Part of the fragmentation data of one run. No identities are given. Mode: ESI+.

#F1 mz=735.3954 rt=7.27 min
Top (70-100%): m/z 735.396
Low (0-10%): m/z 615.447 616.449 379.285 527.387 117.090 718.473 579.865 177.113 327.294

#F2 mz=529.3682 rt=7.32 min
Top (70-100%): m/z 529.373
Low (0-10%): m/z 374.718 178.896 383.240 431.273 293.168 349.129 468.787 169.198 279.184

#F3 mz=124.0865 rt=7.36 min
Top (70-100%): m/z 124.089
Mid (10-30%): m/z 88.961

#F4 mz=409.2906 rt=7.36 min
Top (70-100%): m/z 391.335
High (30-70%): m/z 392.346 195.120 91.053 371.859 99.978 369.248 205.143
Mid (10-30%): m/z 216.905 367.261

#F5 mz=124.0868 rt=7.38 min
Top (70-100%): m/z 124.088
Mid (10-30%): m/z 123.091 123.059
Low (0-10%): m/z 124.036 124.145

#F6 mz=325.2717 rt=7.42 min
Top (70-100%): m/z 325.270
Mid (10-30%): m/z 307.186
Low (0-10%): m/z 267.268 225.003 116.971 216.118 301.121 307.265 323.256 285.276

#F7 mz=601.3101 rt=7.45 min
Top (70-100%): m/z 601.312
Mid (10-30%): m/z 599.417 315.098 259.030 499.246
Low (0-10%): m/z 275.154 196.999 163.115 308.861 377.362

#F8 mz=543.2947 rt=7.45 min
Top (70-100%): m/z 543.294
Mid (10-30%): m/z 423.351 507.497 541.367 208.179 347.347 142.943 527.338 311.143
Low (0-10%): m/z 413.290

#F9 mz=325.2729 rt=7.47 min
Top (70-100%): m/z 325.273
Mid (10-30%): m/z 269.228 179.037
Low (0-10%): m/z 185.055 279.233 289.158 323.247 304.026 307.258

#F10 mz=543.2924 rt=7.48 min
Top (70-100%): m/z 543.296
Mid (10-30%): m/z 311.155 271.153 281.102 498.795 451.245 470.758 269.221 541.382
Low (0-10%): m/z 422.825

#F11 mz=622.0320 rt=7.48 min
Top (70-100%): m/z 622.029
Mid (10-30%): m/z 331.952 127.116 266.952 311.212 540.001
Low (0-10%): m/z 101.073 343.086 474.015 153.092

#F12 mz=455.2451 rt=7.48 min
Top (70-100%): m/z 455.241
Mid (10-30%): m/z 101.059 344.845 179.113 332.218 368.270 453.241
Low (0-10%): m/z 307.077 142.935 282.275

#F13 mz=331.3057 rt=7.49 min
Top (70-100%): m/z 331.305
High (30-70%): m/z 313.290
Mid (10-30%): m/z 320.733 135.112 149.066 85.062 117.071 329.204 312.940 312.298

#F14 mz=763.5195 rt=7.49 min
Top (70-100%): m/z 763.518
Low (0-10%): m/z 99.080 117.102 215.020 507.271 115.074 760.543 281.111 353.306 702.755

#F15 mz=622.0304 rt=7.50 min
Top (70-100%): m/z 622.032
Mid (10-30%): m/z 540.001 347.248 309.953 369.281 391.306 440.817 296.228 118.096 401.181

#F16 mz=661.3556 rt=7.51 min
Top (70-100%): m/z 661.359
Mid (10-30%): m/z 541.399
Low (0-10%): m/z 316.170 659.444 211.094 581.353 455.256 107.074 227.243 83.085

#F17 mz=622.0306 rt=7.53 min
Top (70-100%): m/z 622.032
Mid (10-30%): m/z 415.266 239.146 377.186 169.193 221.188 381.266 540.014 368.845 434.167

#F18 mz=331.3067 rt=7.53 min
Top (70-100%): m/z 293.288 113.037 329.247 129.075 149.051 251.229
High (30-70%): m/z 103.058 189.908 233.182 313.204

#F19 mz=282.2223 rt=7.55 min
Top (70-100%): m/z 282.222
Mid (10-30%): m/z 211.130
Low (0-10%): m/z 260.881 224.150 222.872 241.258 270.744

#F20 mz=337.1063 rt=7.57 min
Top (70-100%): m/z 337.108
High (30-70%): m/z 252.921
Mid (10-30%): m/z 135.119 161.100 328.842 209.110 313.922 184.158 318.177 211.066

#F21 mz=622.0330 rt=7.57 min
Top (70-100%): m/z 540.000 605.682 133.096 189.159
High (30-70%): m/z 226.974 475.314 209.195 478.963 243.166 311.293

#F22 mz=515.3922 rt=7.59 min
Top (70-100%): m/z 515.390
Low (0-10%): m/z 125.104 371.249 397.404 467.317 513.359 513.034 113.132 513.304 455.225

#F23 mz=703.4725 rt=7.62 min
Top (70-100%): m/z 703.475
Mid (10-30%): m/z 336.225 701.480 335.219
Low (0-10%): m/z 391.227 631.414 156.972 700.935 254.256 285.180

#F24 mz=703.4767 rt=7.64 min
Top (70-100%): m/z 703.479 701.483
Mid (10-30%): m/z 117.090 673.643 347.938
Low (0-10%): m/z 569.332 446.027 361.244 472.767 378.193

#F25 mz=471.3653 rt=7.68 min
Top (70-100%): m/z 471.366
Mid (10-30%): m/z 469.324
Low (0-10%): m/z 197.113 432.243 411.341 251.047 229.144 467.864 407.311 396.822

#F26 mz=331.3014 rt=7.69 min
Top (70-100%): m/z 331.301
High (30-70%): m/z 97.100 131.085
Mid (10-30%): m/z 313.200 313.275 148.092 258.859
Low (0-10%): m/z 262.115 266.066

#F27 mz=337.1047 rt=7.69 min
Top (70-100%): m/z 337.108
Mid (10-30%): m/z 141.165 279.085 320.061 321.311 231.172 290.181
Low (0-10%): m/z 328.225 335.247 297.320

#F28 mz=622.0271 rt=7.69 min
Top (70-100%): m/z 622.022
Mid (10-30%): m/z 330.018 421.713 351.983 207.110 254.884 418.235 263.080 486.399 505.343

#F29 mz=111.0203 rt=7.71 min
Top (70-100%): m/z 108.515
High (30-70%): m/z 99.564 99.512
Mid (10-30%): m/z 98.962 105.518 108.767

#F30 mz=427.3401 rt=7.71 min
Top (70-100%): m/z 427.336
Mid (10-30%): m/z 289.238 372.815 239.039 332.148 352.220 324.333 424.313 114.060 412.167

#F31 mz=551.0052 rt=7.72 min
Top (70-100%): m/z 537.989 549.395 529.483 159.103 536.998
High (30-70%): m/z 288.915 270.055 265.136 247.944 310.282

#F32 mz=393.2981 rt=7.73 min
Top (70-100%): m/z 393.296
Mid (10-30%): m/z 111.116 149.022
Low (0-10%): m/z 295.186 327.218 381.153 352.007

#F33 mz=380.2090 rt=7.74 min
Top (70-100%): m/z 357.195
High (30-70%): m/z 211.028 361.332 341.182 121.099 189.001 227.230 184.983 247.085 284.210

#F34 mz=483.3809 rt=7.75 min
Top (70-100%): m/z 483.378
Mid (10-30%): m/z 481.353
Low (0-10%): m/z 480.329 299.083 107.082 463.322 262.932 333.009 213.130 383.356

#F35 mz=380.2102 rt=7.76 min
Top (70-100%): m/z 357.200
High (30-70%): m/z 339.211
Mid (10-30%): m/z 220.981 223.095 188.999 215.014 233.080 275.162 159.006 340.181

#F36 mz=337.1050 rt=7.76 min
Top (70-100%): m/z 337.106
High (30-70%): m/z 173.134 335.169 143.088
Mid (10-30%): m/z 193.081 320.278 170.095 335.221

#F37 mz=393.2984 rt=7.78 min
Top (70-100%): m/z 393.300
Mid (10-30%): m/z 121.066
Low (0-10%): m/z 160.115 351.171 182.105 191.002 295.071 349.212 389.248 249.151

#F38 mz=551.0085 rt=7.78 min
Top (70-100%): m/z 536.998
High (30-70%): m/z 538.012 538.495 549.377 527.998 529.002 537.514 545.970 468.249
Mid (10-30%): m/z 85.068

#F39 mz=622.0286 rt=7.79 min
Top (70-100%): m/z 622.033
Mid (10-30%): m/z 619.377
Low (0-10%): m/z 268.966 351.967 619.477 433.274 283.170 437.340 265.944 393.976

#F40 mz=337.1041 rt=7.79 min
Top (70-100%): m/z 337.105
Mid (10-30%): m/z 97.026 324.770
Low (0-10%): m/z 335.181 277.215

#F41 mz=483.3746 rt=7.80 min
Top (70-100%): m/z 483.377
High (30-70%): m/z 481.375
Mid (10-30%): m/z 481.302 382.361 175.129
Low (0-10%): m/z 137.132 481.421 299.060 125.100 353.265

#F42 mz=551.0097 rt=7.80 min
Top (70-100%): m/z 549.371 115.964
High (30-70%): m/z 159.111 319.190 536.989 538.987 326.005 492.325 339.304 525.315

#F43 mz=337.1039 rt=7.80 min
Top (70-100%): m/z 337.104
Mid (10-30%): m/z 131.110 110.070 159.009 335.255
Low (0-10%): m/z 319.187 308.861

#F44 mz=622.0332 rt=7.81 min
Top (70-100%): m/z 622.029
Mid (10-30%): m/z 540.002 561.364 619.438 455.977 319.238 503.308 247.932 618.453
Low (0-10%): m/z 283.943

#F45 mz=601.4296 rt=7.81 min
Top (70-100%): m/z 601.432
Mid (10-30%): m/z 405.232 583.552 247.172 235.100 456.781 289.104 487.292 599.448 393.333

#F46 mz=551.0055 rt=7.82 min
Top (70-100%): m/z 549.381
High (30-70%): m/z 510.999 115.965 297.284
Mid (10-30%): m/z 390.967 536.990 480.972 526.479 95.011 537.411

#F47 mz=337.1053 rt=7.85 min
Top (70-100%): m/z 337.103
Mid (10-30%): m/z 95.017 165.093 186.874 270.990 195.063

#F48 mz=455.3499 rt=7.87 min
Top (70-100%): m/z 123.119 172.134 119.086 271.203
High (30-70%): m/z 395.350 134.103 307.294 83.017 361.964 135.115

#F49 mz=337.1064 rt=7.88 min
Top (70-100%): m/z 337.108
Mid (10-30%): m/z 82.944 121.097 293.139 300.868 257.152 296.884 320.297
Low (0-10%): m/z 184.893 252.115

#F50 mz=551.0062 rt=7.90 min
Top (70-100%): m/z 527.994 117.960
High (30-70%): m/z 537.002 119.961 297.272 398.835 261.124 95.004 533.195 321.918

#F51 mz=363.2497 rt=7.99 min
Top (70-100%): m/z 363.253
Mid (10-30%): m/z 251.129
Low (0-10%): m/z 343.244 346.829 300.892 359.198

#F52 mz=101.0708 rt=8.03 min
Top (70-100%): m/z 101.071
Mid (10-30%): m/z 88.022

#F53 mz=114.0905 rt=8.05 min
Top (70-100%): m/z 114.093
Low (0-10%): m/z 105.763

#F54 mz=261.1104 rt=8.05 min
Top (70-100%): m/z 83.083 178.110 184.093
High (30-70%): m/z 190.992
Mid (10-30%): m/z 220.907

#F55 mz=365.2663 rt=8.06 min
Top (70-100%): m/z 365.265
High (30-70%): m/z 111.120 231.208 109.097
Mid (10-30%): m/z 176.137 362.864
Low (0-10%): m/z 167.186

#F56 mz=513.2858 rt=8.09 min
Top (70-100%): m/z 513.285
Mid (10-30%): m/z 511.400 393.330 269.267 374.200 289.229 135.080 334.811 511.455 495.503

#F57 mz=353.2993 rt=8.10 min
Top (70-100%): m/z 331.303
High (30-70%): m/z 180.922 349.320 125.066
Mid (10-30%): m/z 313.293 98.962 310.368 131.088 184.887 351.287

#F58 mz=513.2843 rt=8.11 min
Top (70-100%): m/z 513.281
High (30-70%): m/z 393.336
Mid (10-30%): m/z 511.398 175.058 289.262 455.368 255.191 123.122 184.886 216.140

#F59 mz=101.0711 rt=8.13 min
Top (70-100%): m/z 101.071
Mid (10-30%): m/z 98.005

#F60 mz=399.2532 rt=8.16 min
Top (70-100%): m/z 399.250
Mid (10-30%): m/z 397.326 329.231 381.325 172.054 384.338 397.217 382.357 228.943 201.160

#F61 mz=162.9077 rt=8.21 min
Top (70-100%): m/z 135.974

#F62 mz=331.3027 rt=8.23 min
Top (70-100%): m/z 331.305
Mid (10-30%): m/z 313.882 95.016 107.033 303.825 266.017
Low (0-10%): m/z 308.875 162.934 313.175 313.986

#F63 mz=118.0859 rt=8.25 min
Top (70-100%): m/z 118.085

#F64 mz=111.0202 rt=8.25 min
Top (70-100%): m/z 110.071 111.092
High (30-70%): m/z 111.069 111.059

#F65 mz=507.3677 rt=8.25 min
Top (70-100%): m/z 507.366
Mid (10-30%): m/z 229.146 251.128 497.310 247.128
Low (0-10%): m/z 133.093 155.067 341.943 153.090 219.020

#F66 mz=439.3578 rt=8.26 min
Top (70-100%): m/z 439.356
Mid (10-30%): m/z 234.199 239.180
Low (0-10%): m/z 284.807 239.150 201.138 162.902 157.103 341.293 243.176

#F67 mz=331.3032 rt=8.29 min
Top (70-100%): m/z 331.303
Mid (10-30%): m/z 131.090 162.910 149.056 95.012
Low (0-10%): m/z 309.166 315.140 117.090 95.054 113.077

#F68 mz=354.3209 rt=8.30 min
Top (70-100%): m/z 331.305 349.313
High (30-70%): m/z 251.136 117.070 99.114 335.218 332.304 352.798
Mid (10-30%): m/z 296.284

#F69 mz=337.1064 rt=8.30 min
Top (70-100%): m/z 337.104
Mid (10-30%): m/z 140.073 220.150 320.223 335.201
Low (0-10%): m/z 317.324 292.039 171.115

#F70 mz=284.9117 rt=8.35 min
Top (70-100%): m/z 238.005
High (30-70%): m/z 219.990 162.013
Mid (10-30%): m/z 214.983 282.003 208.967 239.003 196.973 198.965 263.891

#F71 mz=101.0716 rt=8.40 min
Top (70-100%): m/z 101.070
Mid (10-30%): m/z 84.085

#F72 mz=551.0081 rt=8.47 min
Top (70-100%): m/z 536.992
High (30-70%): m/z 527.988
Mid (10-30%): m/z 537.992 537.506 528.486 528.989
Low (0-10%): m/z 532.334 538.494 530.049 538.947

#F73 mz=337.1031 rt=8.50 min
Top (70-100%): m/z 337.104
Mid (10-30%): m/z 279.121 188.103 139.071 335.210
Low (0-10%): m/z 101.095

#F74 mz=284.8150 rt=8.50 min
Top (70-100%): m/z 261.905
High (30-70%): m/z 192.875 279.903 283.272 220.871 267.291
Mid (10-30%): m/z 283.149 265.887 283.113 195.179

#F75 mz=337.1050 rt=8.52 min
Top (70-100%): m/z 337.104
Mid (10-30%): m/z 297.073 264.976 189.004 335.205
Low (0-10%): m/z 279.287

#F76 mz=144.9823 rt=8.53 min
Top (70-100%): m/z 144.985 103.951
High (30-70%): m/z 121.968

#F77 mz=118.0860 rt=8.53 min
Top (70-100%): m/z 118.087

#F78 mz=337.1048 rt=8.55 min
Top (70-100%): m/z 337.106
Mid (10-30%): m/z 319.283 312.852 222.056 97.102

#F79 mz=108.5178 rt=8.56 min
Top (70-100%): m/z 100.014

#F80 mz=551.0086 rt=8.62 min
Top (70-100%): m/z 469.388
High (30-70%): m/z 470.394 142.943
Mid (10-30%): m/z 528.005 175.133 283.289 123.119 227.208 495.346 251.130

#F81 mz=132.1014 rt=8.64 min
Top (70-100%): m/z 132.105 86.096
High (30-70%): m/z 117.958 109.016 115.965 98.962

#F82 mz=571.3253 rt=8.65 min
Top (70-100%): m/z 571.323
High (30-70%): m/z 451.379
Mid (10-30%): m/z 567.581 568.577 157.083 539.992 360.736 310.318 455.859 201.153

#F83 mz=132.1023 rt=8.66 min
Top (70-100%): m/z 132.105
Mid (10-30%): m/z 86.099 117.958 115.967
Low (0-10%): m/z 106.022 120.023

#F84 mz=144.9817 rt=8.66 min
Top (70-100%): m/z 121.965
Mid (10-30%): m/z 144.980

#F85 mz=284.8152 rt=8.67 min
Top (70-100%): m/z 279.910
High (30-70%): m/z 261.895 262.898 283.188
Mid (10-30%): m/z 253.889 200.228 98.960 263.269 255.991 243.894

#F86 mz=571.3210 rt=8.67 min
Top (70-100%): m/z 571.330
Mid (10-30%): m/z 452.375 331.861 451.368 565.943 464.694 175.135 530.990 186.948 141.088

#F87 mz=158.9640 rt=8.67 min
Top (70-100%): m/z 90.978 158.963

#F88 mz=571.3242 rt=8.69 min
Top (70-100%): m/z 571.321
High (30-70%): m/z 451.382
Mid (10-30%): m/z 133.100 452.400 569.434 317.164 380.982 569.391 235.174 269.241

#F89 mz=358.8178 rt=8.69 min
Top (70-100%): m/z 190.902
Mid (10-30%): m/z 357.232 192.893 265.253 338.866 313.192 191.904 96.920 208.914

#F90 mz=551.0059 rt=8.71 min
Top (70-100%): m/z 469.391
High (30-70%): m/z 536.996 232.951
Mid (10-30%): m/z 115.964 99.080 297.239 470.376 549.337 529.150 172.981

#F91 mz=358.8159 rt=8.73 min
Top (70-100%): m/z 190.901
High (30-70%): m/z 184.883 341.200 357.186 208.914 356.289
Mid (10-30%): m/z 107.087 143.030 357.280 212.096

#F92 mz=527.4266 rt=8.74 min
Top (70-100%): m/z 527.432
Mid (10-30%): m/z 190.898
Low (0-10%): m/z 525.412 111.126 208.911 510.450 101.070 525.284 366.944 209.908

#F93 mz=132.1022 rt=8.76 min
Top (70-100%): m/z 132.100
High (30-70%): m/z 112.021
Mid (10-30%): m/z 91.008 115.965 116.971 117.975
Low (0-10%): m/z 86.114

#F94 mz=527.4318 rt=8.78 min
Top (70-100%): m/z 527.428
Mid (10-30%): m/z 190.903 525.412 208.916
Low (0-10%): m/z 413.278 183.214 162.910 191.919 300.115 428.333

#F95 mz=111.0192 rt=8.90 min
Top (70-100%): m/z 110.070
High (30-70%): m/z 111.067
Mid (10-30%): m/z 111.091
Low (0-10%): m/z 111.262

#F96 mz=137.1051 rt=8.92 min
Top (70-100%): m/z 137.106 117.956 123.141
High (30-70%): m/z 125.971

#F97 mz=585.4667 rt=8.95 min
Top (70-100%): m/z 585.469
Mid (10-30%): m/z 127.148 117.085 271.272 149.093 499.368 125.080
Low (0-10%): m/z 241.143 505.191 163.127

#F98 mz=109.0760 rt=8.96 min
Top (70-100%): m/z 109.076

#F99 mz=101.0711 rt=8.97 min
Top (70-100%): m/z 101.070
Mid (10-30%): m/z 100.074 101.098

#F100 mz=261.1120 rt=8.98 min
Top (70-100%): m/z 206.098
High (30-70%): m/z 220.118

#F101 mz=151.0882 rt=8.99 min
Top (70-100%): m/z 151.090
High (30-70%): m/z 110.072
Mid (10-30%): m/z 123.093 133.928 105.068

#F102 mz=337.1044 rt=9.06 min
Top (70-100%): m/z 337.106
Mid (10-30%): m/z 335.226
Low (0-10%): m/z 116.117

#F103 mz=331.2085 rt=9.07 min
Top (70-100%): m/z 331.210
Mid (10-30%): m/z 329.201 149.057 284.157 309.844 329.230
Low (0-10%): m/z 272.106 295.198 285.811

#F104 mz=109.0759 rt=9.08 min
Top (70-100%): m/z 109.077
Mid (10-30%): m/z 100.508

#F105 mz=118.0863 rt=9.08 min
Top (70-100%): m/z 118.085
Mid (10-30%): m/z 114.981

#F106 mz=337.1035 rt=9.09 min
Top (70-100%): m/z 337.103
Mid (10-30%): m/z 266.108 157.124 170.089 222.130 295.132 320.867 258.857 335.101
Low (0-10%): m/z 335.247

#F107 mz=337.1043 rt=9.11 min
Top (70-100%): m/z 337.107
Mid (10-30%): m/z 335.210 237.221
Low (0-10%): m/z 137.058 97.102 271.123 205.178 303.305 109.097 257.241

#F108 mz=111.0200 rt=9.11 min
Top (70-100%): m/z 79.996

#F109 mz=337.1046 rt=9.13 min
Top (70-100%): m/z 337.107
Mid (10-30%): m/z 82.946 203.004 321.296 175.141 319.275 309.110 269.114
Low (0-10%): m/z 224.907 201.884

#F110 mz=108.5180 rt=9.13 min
Top (70-100%): m/z 80.229

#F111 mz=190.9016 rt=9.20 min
Top (70-100%): m/z 190.899
High (30-70%): m/z 82.066 151.110 164.919
Mid (10-30%): m/z 105.070

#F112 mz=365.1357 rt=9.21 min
Top (70-100%): m/z 365.140
Mid (10-30%): m/z 89.060
Low (0-10%): m/z 202.091 173.116 363.255 184.882 321.167 162.904

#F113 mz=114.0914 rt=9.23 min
Top (70-100%): m/z 114.091
Mid (10-30%): m/z 113.076 114.070

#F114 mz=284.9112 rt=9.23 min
Top (70-100%): m/z 261.901
High (30-70%): m/z 283.260 271.899 246.901
Mid (10-30%): m/z 243.876 256.886 217.884 98.965 218.915 225.066

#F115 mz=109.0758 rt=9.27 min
Top (70-100%): m/z 109.075
Mid (10-30%): m/z 100.508
Low (0-10%): m/z 99.512

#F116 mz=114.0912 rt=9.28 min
Top (70-100%): m/z 114.092
Mid (10-30%): m/z 114.062 114.036
Low (0-10%): m/z 113.088

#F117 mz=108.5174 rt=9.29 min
Top (70-100%): m/z 99.512

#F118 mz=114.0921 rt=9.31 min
Top (70-100%): m/z 114.092
Mid (10-30%): m/z 94.066

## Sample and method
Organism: Homo sapiens
Mass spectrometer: maXis
Study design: Skin swabs from healthy women were analysed by LC-MS/MS to study chemical changes on facial skin relevant to a beauty product. Samples come from several skin sites (A and B series, sites 01-03) across panelists and plates, with blanks and a reference personal care product.
Preparation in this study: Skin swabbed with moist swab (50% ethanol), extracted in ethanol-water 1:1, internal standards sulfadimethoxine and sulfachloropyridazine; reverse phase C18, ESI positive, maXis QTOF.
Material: facial skin swab
Extract: ethanol-water 1:1
Method: C18 reverse phase, ESI positive, maXis
Clinical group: healthy
Title: Shiseido skin samples
